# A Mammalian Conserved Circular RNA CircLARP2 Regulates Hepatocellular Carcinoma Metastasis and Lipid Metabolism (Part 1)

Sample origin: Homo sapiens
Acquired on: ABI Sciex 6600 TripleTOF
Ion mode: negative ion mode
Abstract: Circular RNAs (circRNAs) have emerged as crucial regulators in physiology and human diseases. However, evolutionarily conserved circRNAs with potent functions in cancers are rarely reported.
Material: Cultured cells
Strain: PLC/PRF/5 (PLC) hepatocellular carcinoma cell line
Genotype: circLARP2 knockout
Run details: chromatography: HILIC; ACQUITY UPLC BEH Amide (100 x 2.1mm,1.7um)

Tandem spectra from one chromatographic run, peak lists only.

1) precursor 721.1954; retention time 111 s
114.038 25
192.053 50
257.220 50
258.226 25
281.250 25
301.203 50
301.217 100
302.206 50
353.045 25
353.063 25
387.095 50
436.267 50
437.298 50
721.204 50

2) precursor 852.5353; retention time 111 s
281.243 6
744.544 100
745.564 9
778.560 6
818.571 11

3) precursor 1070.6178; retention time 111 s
281.253 6
353.039 6
353.058 6
744.575 100
745.549 17
778.568 32
778.596 12
818.575 23
818.607 12
819.592 12
852.545 12
852.569 17
852.602 12
1070.625 12

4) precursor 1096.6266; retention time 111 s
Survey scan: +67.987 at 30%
287.148 25
353.042 75
353.063 50
354.054 25
365.103 25
744.494 50
744.548 100
745.568 25
778.517 25
778.580 25
818.595 50
852.533 50
1070.639 50
1096.615 75

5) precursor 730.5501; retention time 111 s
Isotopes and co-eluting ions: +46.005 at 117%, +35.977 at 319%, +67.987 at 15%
241.216 27
250.053 9
253.216 46
255.228 55
267.229 46
268.236 9
269.243 18
281.248 100
282.248 18
287.129 18
353.045 27
365.119 37
466.316 18
480.310 18

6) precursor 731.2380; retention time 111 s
158.030 23
169.098 23
206.081 12
241.220 23
253.218 35
255.225 78
267.234 46
268.227 23
281.253 100
282.246 35
287.141 58
353.039 23
355.046 23
365.119 46

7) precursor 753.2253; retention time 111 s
255.237 11
281.248 29
480.310 4
744.548 100
745.530 9

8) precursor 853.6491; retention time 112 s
61.990 19
92.933 10
253.216 10
255.230 15
722.503 15
730.566 100
731.561 19
744.525 15
744.575 15
754.585 15
779.584 60
804.481 15
804.509 19
804.588 28

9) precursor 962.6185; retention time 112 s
129.055 50
174.986 25
180.011 25
203.036 75
717.503 50
730.505 50
730.551 75
730.585 50
744.559 50
779.541 75
779.596 75
853.571 75
853.620 75
962.628 100

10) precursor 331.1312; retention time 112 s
61.988 50
169.104 50
174.066 100
211.120 50

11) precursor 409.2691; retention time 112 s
78.961 33
110.982 67
174.053 33
377.233 67
409.271 100

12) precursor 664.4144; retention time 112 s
201.119 80
255.228 60
255.243 40
281.246 40
287.132 20
301.215 20
480.295 20
480.316 20
509.278 20
605.343 60
664.407 100
